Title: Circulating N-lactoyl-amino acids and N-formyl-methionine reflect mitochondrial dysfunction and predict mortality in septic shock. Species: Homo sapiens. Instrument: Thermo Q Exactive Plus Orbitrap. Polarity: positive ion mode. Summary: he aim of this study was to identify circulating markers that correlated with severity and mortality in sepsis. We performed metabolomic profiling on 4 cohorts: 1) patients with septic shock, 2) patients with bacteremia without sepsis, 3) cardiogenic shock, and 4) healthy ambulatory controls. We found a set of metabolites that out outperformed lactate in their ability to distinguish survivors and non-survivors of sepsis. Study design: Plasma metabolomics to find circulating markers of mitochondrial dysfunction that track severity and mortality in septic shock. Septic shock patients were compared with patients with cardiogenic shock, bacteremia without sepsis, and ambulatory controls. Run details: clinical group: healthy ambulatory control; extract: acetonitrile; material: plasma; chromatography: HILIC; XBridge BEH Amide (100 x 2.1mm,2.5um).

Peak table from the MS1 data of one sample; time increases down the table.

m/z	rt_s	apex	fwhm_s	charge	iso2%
414.300	164	4.1e5	35	1	4
167.093	164	3.8e5	14	1	-
300.217	164	2.2e5	21	-	-
289.252	164	7.5e4	33	-	-
166.086	164	4.2e4	32	-	-
88.076	166	3.7e5	50	-	-
291.222	166	1.1e5	19	-	-
142.061	166	7.2e4	11	-	-
245.096	166	6.7e4	11	-	-
204.123	166	4.8e4	24	-	-
144.927	166	4.1e4	15	-	-
512.334	167	5.9e5	30	1	5
358.258	167	1.6e5	30	-	-
271.165	167	1.3e5	30	1	-
107.967	167	9.6e4	36	-	-
467.348	167	8.3e4	35	-	-
199.108	167	8.2e4	12	-	-
128.953	167	7.7e4	17	-	-
132.081	167	5.6e4	11	-	-
195.076	167	5.3e4	22	-	-
170.081	167	4.1e4	17	-	-
128.082	168	2.8e5	10	1	-
102.055	168	1.1e5	14	-	-
235.119	168	6.0e4	12	-	-
154.097	169	8.0e4	12	-	-
212.103	169	7.8e4	11	-	-
167.074	169	6.0e4	11	-	-
146.081	169	4.6e4	12	-	-
132.987	171	1.4e5	12	-	-
204.087	171	1.1e5	11	-	-
85.028	171	9.1e4	21	-	-
135.997	171	7.2e4	12	-	-
127.039	172	1.1e5	22	-	-
250.128	172	9.9e4	11	-	-
234.085	172	9.3e4	10	-	-
248.168	172	7.3e4	22	-	-
425.069	172	5.7e4	6	-	-
403.087	172	4.1e4	5	-	-
272.110	173	3.1e5	10	1	-
140.082	173	1.6e5	16	-	-
550.290	173	5.5e4	27	1	-
534.315	174	3.4e5	14	1	-
240.003	174	2.3e5	17	1	-
360.274	174	2.0e5	25	1	-
174.055	174	9.3e4	17	-	-
108.056	174	6.0e4	27	-	-
350.084	174	4.3e4	7	-	-
375.098	174	4.0e4	26	-	-
105.033	176	8.0e5	21	1	-
180.065	176	7.8e5	26	-	-
376.062	176	3.0e5	15	-	-
263.089	176	1.1e5	11	-	-
247.108	176	1.0e5	27	-	-
263.102	176	1.0e5	25	-	-
386.123	176	6.3e4	20	-	-
804.551	176	4.9e4	14	-	-
523.287	177	1.1e5	16	1	-
202.047	177	1.0e5	12	-	-
472.303	178	7.7e5	15	1	5
151.061	178	6.1e5	5	1	-
293.147	178	1.6e5	20	-	-
221.064	178	1.5e5	15	-	-
488.277	178	1.5e5	32	1	-
307.044	178	1.1e5	11	-	-
245.186	178	1.1e5	20	-	-
379.146	178	1.0e5	20	1	-
143.081	178	8.4e4	17	-	-
162.058	178	7.4e4	22	-	-
401.127	178	6.0e4	12	-	-
166.072	178	5.5e4	12	-	-
313.052	178	5.1e4	9	-	-
330.097	178	4.7e4	18	-	-
181.108	178	4.4e4	15	-	-
349.028	178	4.4e4	9	-	-
100.039	178	4.4e4	79	-	-
220.108	178	4.3e4	21	-	-
376.048	178	4.1e4	10	-	-
512.189	178	3.7e4	17	-	-
153.041	179	7.6e4	9	-	-
188.054	179	5.5e4	11	-	-
151.061	181	7.6e5	7	1	-
112.051	181	4.8e5	10	-	-
122.081	181	4.0e5	23	1	-
283.104	181	2.8e5	11	1	-
80.948	181	2.4e5	17	-	-
359.124	181	1.6e5	18	-	-
341.156	181	1.6e5	10	-	-
176.043	181	1.2e5	9	-	-
494.285	181	1.2e5	25	1	-
646.318	181	7.1e4	14	-	-
344.156	181	6.2e4	9	-	-
185.092	181	5.5e4	13	-	-
203.090	181	5.0e4	16	-	-
582.245	181	4.8e4	16	-	-
312.126	181	4.5e4	12	-	-
110.071	181	4.1e4	37	-	-
435.086	181	4.1e4	10	-	-
321.059	182	3.6e5	11	1	6
261.065	182	3.5e5	15	1	-
136.062	182	1.9e5	13	-	-
231.084	182	1.2e5	12	-	-
283.047	182	9.2e4	14	-	-
479.229	182	7.1e4	21	-	-
232.981	182	7.0e4	14	-	-
430.161	182	4.8e4	17	-	-
377.066	182	4.5e4	15	-	-
289.071	182	4.4e4	16	-	-
146.060	183	1.4e5	5	-	-
145.076	183	1.1e5	17	-	-
197.005	183	7.1e4	14	-	-
285.071	183	4.5e4	20	-	-
437.104	183	3.7e4	12	-	-
225.032	184	1.0e5	18	-	-
262.012	184	6.4e4	11	-	-
227.029	184	4.2e4	7	-	-
285.100	185	6.4e5	6	-	-
118.065	185	3.6e5	16	-	-
218.048	185	2.6e5	12	-	-
280.190	185	2.2e5	11	1	-
75.055	185	1.4e5	41	-	-
202.086	185	9.2e4	24	-	-
441.124	185	7.9e4	6	-	-
276.196	185	7.1e4	8	-	-
444.123	185	5.1e4	5	-	-
128.953	185	4.8e4	5	-	-
287.098	185	3.9e4	5	-	-
122.060	185	3.9e4	74	-	-
664.345	185	3.8e4	18	-	-
118.086	187	6.0e5	42	-	-
114.091	187	4.5e5	31	-	-
200.054	187	3.0e5	6	-	-
138.043	187	2.6e5	4	-	-
149.023	187	2.1e5	225	-	-
174.102	187	1.9e5	7	-	-
160.025	187	1.6e5	6	-	-
104.992	187	1.6e5	11	-	-
376.234	187	1.4e5	7	-	-
515.262	187	1.3e5	5	-	-
496.316	187	1.0e5	6	-	-
640.345	187	9.3e4	12	1	-
405.164	187	9.0e4	5	-	-
286.185	187	8.1e4	10	-	-
286.188	187	7.2e4	6	-	-
317.056	187	6.4e4	36	-	-
265.116	187	5.9e4	25	-	-
403.087	187	5.7e4	5	-	-
121.065	187	4.8e4	11	-	-
216.123	187	3.8e4	11	-	-
306.193	187	3.6e4	7	-	-
175.999	187	3.6e4	5	-	-
146.060	188	3.8e5	6	-	-
232.169	188	3.4e5	6	1	-
181.009	188	3.2e5	5	-	-
125.071	188	1.5e5	38	-	-
281.988	188	1.2e5	4	-	-
493.280	188	1.1e5	6	-	-
425.069	188	7.9e4	6	-	-
188.176	188	5.2e4	31	-	-
155.070	188	4.1e4	9	-	-
247.155	189	2.1e5	8	-	-
181.069	189	8.3e4	20	-	-
286.218	189	7.9e4	7	-	-
402.285	189	5.3e4	10	-	-
355.262	189	4.2e4	6	-	-
662.326	189	3.6e4	8	-	-
273.084	190	7.0e5	5	-	-
138.043	190	6.9e5	5	-	-
248.141	190	3.7e5	11	-	-
144.081	190	2.9e5	9	-	-
272.086	190	2.3e5	5	-	-
195.099	190	1.6e5	5	-	-
325.017	190	1.4e5	6	-	-
138.054	190	1.2e5	6	-	-
110.035	190	9.0e4	5	-	-
181.061	190	8.5e4	12	-	-
206.045	190	7.1e4	6	-	-
178.072	190	5.4e4	5	-	-
581.239	190	4.8e4	25	-	-
100.076	191	8.0e5	5	-	-
146.060	191	5.9e5	5	-	-
118.065	191	5.2e5	8	-	-
80.948	191	5.2e5	9	-	-
245.077	191	4.6e5	7	-	-
257.113	191	3.5e5	11	-	-
251.101	191	2.8e5	6	-	-
184.064	191	2.4e5	6	-	-
96.922	191	2.2e5	8	-	-
82.945	191	1.9e5	7	-	-
490.206	191	1.7e5	30	-	-
274.201	191	1.7e5	13	-	-
170.060	191	1.6e5	11	-	-
190.050	191	1.4e5	26	-	-
396.162	191	1.1e5	7	-	-
143.073	191	1.1e5	6	-	-
230.140	191	1.1e5	12	-	-
186.076	191	6.1e4	6	-	-
95.024	191	4.4e4	7	-	-
152.022	193	4.4e5	10	-	-
370.172	193	3.2e5	8	-	-
193.163	193	2.3e5	6	-	-
306.170	193	1.8e5	11	-	-
370.208	193	1.1e5	12	-	-
158.117	193	1.0e5	8	-	-
427.324	193	7.3e4	8	-	-
114.076	194	6.2e5	11	-	-
99.043	194	2.8e5	12	-	-
114.107	195	8.6e5	12	-	-
114.052	195	8.3e5	12	-	-
371.166	195	3.7e5	9	-	-
297.122	195	2.2e5	9	-	-
307.065	195	1.8e5	11	-	-
86.069	195	7.0e4	12	-	-
172.119	196	9.4e5	10	-	-
339.141	196	4.1e5	8	-	-
208.133	196	3.7e5	9	-	-
333.246	196	3.6e5	8	-	-
86.071	196	3.1e5	7	-	-
104.107	196	2.4e5	10	-	-
258.108	196	2.2e5	8	-	-
603.265	196	2.0e5	10	1	-
302.196	196	1.6e5	9	-	-
226.082	197	2.4e5	12	-	-
130.065	197	1.9e5	19	-	-
256.300	198	1.9e5	83	-	-
72.044	198	8.7e4	13	-	-
213.134	198	7.4e4	6	-	-
114.083	200	6.9e5	12	-	-
80.049	200	4.2e5	8	-	-
114.086	200	2.5e5	8	-	-
279.131	200	2.3e5	8	-	-
114.039	200	2.1e5	13	-	-
155.093	200	1.2e5	12	-	-
71.048	200	8.7e4	11	-	-
783.571	200	5.6e4	8	-	-
285.083	201	6.8e5	9	1	-
153.040	201	6.1e5	9	-	-
112.050	201	4.1e5	14	-	-
284.185	201	2.7e5	10	-	-
373.273	201	1.0e5	10	-	-
356.192	201	1.0e5	6	-	-
603.065	201	6.8e4	11	-	-
330.227	202	1.9e5	14	-	-
101.035	202	4.1e4	11	-	-
426.321	203	4.0e5	21	1	-
181.086	203	1.5e5	11	-	-
220.133	203	6.6e4	5	-	-
761.586	203	4.5e4	10	-	-
312.130	204	4.4e5	10	-	-
88.076	204	3.9e5	6	-	-
180.088	204	1.6e5	9	-	-
167.045	204	9.4e4	9	-	-
355.262	204	7.7e4	9	-	-
124.087	206	5.2e5	19	-	-
257.149	206	4.5e5	9	1	-
272.185	206	3.6e5	11	1	-
142.086	206	2.2e5	10	-	-
160.133	206	2.2e5	16	-	-
111.055	206	2.0e5	59	-	-
251.102	206	1.9e5	9	1	-
229.082	206	1.8e5	9	-	-
223.096	206	1.5e5	15	-	-
133.049	206	1.3e5	9	-	-
114.128	206	1.1e5	9	-	-
640.344	206	1.1e5	11	-	-
156.077	206	1.1e5	9	-	-
157.061	206	8.0e4	9	-	-
164.057	206	7.6e4	9	-	-
211.071	206	7.3e4	9	-	-
248.128	206	5.2e4	9	-	-
155.081	206	4.7e4	7	-	-
210.133	206	4.7e4	7	-	-
243.128	206	4.5e4	11	-	-
351.066	206	4.5e4	6	-	-
181.061	207	2.5e5	10	-	-
152.057	207	4.7e4	5	-	-
83.085	208	9.1e4	5	-	-
79.228	208	8.8e4	7	-	-
174.149	208	7.1e4	10	-	-
271.092	209	8.3e5	9	1	-
259.092	209	5.2e5	9	1	-
125.163	209	3.8e5	5	-	-
159.051	209	1.9e5	9	-	-
223.071	209	1.7e5	9	-	-
139.050	209	1.5e5	10	-	-
97.028	209	1.2e5	12	-	-
179.147	209	1.1e5	5	-	-
254.117	209	9.8e4	9	-	-
174.112	209	7.9e4	15	-	-
226.128	209	7.8e4	11	-	-
318.227	209	6.2e4	8	-	-
233.128	209	5.3e4	10	-	-
127.073	209	4.1e4	8	-	-
121.040	209	3.9e4	9	-	-
163.060	211	1.1e5	9	-	-
337.273	211	1.0e5	9	-	-
143.081	211	9.4e4	14	-	-
169.061	211	9.1e4	9	-	-
224.128	211	7.6e4	13	-	-
193.061	211	6.7e4	8	-	-
361.273	211	6.0e4	11	-	-
105.090	211	5.1e4	21	-	-
145.049	211	5.0e4	9	-	-
127.039	211	4.6e4	8	-	-
603.292	212	3.0e5	5	1	-
621.303	212	1.7e5	6	1	-
171.088	212	7.4e4	9	-	-
605.309	212	5.9e4	5	-	-
583.324	212	5.7e4	6	-	-
339.289	212	5.6e4	8	-	-
638.329	212	5.1e4	6	-	-
623.318	212	4.3e4	9	-	-
601.334	212	3.6e4	10	-	-
258.170	213	2.6e5	11	-	-
199.082	213	2.2e5	13	-	-
581.308	213	2.2e5	5	1	-
102.128	213	1.4e5	6	-	-
599.319	213	1.1e5	6	-	-
377.145	213	1.0e5	9	-	-
79.006	213	8.2e4	19	-	-
79.450	213	8.0e4	14	-	-
583.255	213	6.9e4	6	-	-
266.175	213	6.0e4	5	-	-
285.026	213	5.6e4	6	-	-
416.315	213	5.0e4	6	-	-
98.984	213	4.5e4	9	-	-
200.092	213	4.5e4	24	-	-
312.547	213	3.7e4	11	-	-
163.042	214	5.6e5	9	1	-
126.066	214	4.4e5	8	-	-
579.292	214	4.0e5	6	1	-
298.114	214	2.7e5	9	1	-
597.303	214	2.5e5	6	1	-
154.072	214	2.0e5	10	-	-
133.032	214	1.1e5	10	-	-
230.046	214	9.8e4	20	-	-
206.045	214	9.1e4	8	-	-
99.044	214	5.3e4	11	-	-
614.330	214	4.9e4	6	-	-
244.093	214	4.3e4	8	-	-
508.218	214	3.7e4	14	-	-
112.051	216	5.8e5	9	-	-
158.118	216	2.1e5	9	-	-
192.069	216	8.2e4	14	-	-
112.112	216	7.4e4	10	-	-
207.049	216	5.7e4	8	-	-
245.149	217	3.9e5	7	1	-
91.054	217	3.8e5	10	-	-
553.277	217	1.5e5	6	-	-
571.287	217	9.0e4	5	-	-
192.105	217	8.6e4	7	-	-
476.191	217	7.3e4	6	-	-
227.175	217	7.1e4	6	-	-
334.092	217	7.0e4	19	-	-
342.044	218	9.2e5	17	-	-
414.300	218	7.7e5	6	1	-
432.311	218	6.4e5	5	1	-
547.304	218	4.3e5	5	1	-
344.041	218	2.1e5	17	-	-
226.107	218	2.1e5	7	-	-
254.102	218	1.7e5	6	-	-
167.091	218	1.7e5	9	-	-
219.076	218	1.5e5	16	-	-
397.044	218	1.4e5	16	-	-
369.129	218	1.3e5	7	-	-
124.039	218	1.2e5	31	-	-
339.047	218	1.2e5	17	-	-
449.337	218	1.1e5	6	-	-
197.128	218	1.1e5	9	-	-
509.334	218	1.0e5	6	-	-
454.292	218	1.0e5	5	-	-
418.245	218	9.5e4	9	-	-
285.005	218	9.2e4	9	-	-
478.197	218	9.1e4	7	-	-
225.123	218	9.1e4	6	-	-
445.053	218	7.2e4	19	-	-
296.149	218	7.0e4	12	-	-
182.067	218	6.5e4	7	-	-
234.040	218	6.1e4	16	-	-
235.169	218	5.3e4	12	-	-
137.060	218	5.2e4	15	-	-
142.061	218	4.4e4	32	-	-
220.133	218	4.0e4	7	-	-
259.104	218	3.7e4	7	-	-
448.050	219	8.5e5	17	-	-
393.050	219	7.8e5	16	-	-
177.043	219	7.7e5	20	-	-
179.040	219	7.5e5	19	-	-
391.053	219	7.0e5	20	-	-
285.047	219	6.3e5	19	-	-
148.043	219	6.2e5	7	-	-
501.053	219	4.2e5	15	-	-
442.059	219	4.2e5	19	-	-
287.044	219	4.2e5	19	-	-
395.047	219	4.1e5	17	-	-
283.050	219	4.0e5	17	-	-
450.047	219	3.7e5	12	-	-
389.056	219	3.5e5	21	-	-
181.037	219	2.6e5	20	-	-
147.065	219	2.6e5	11	-	-
554.056	219	2.3e5	16	1	36
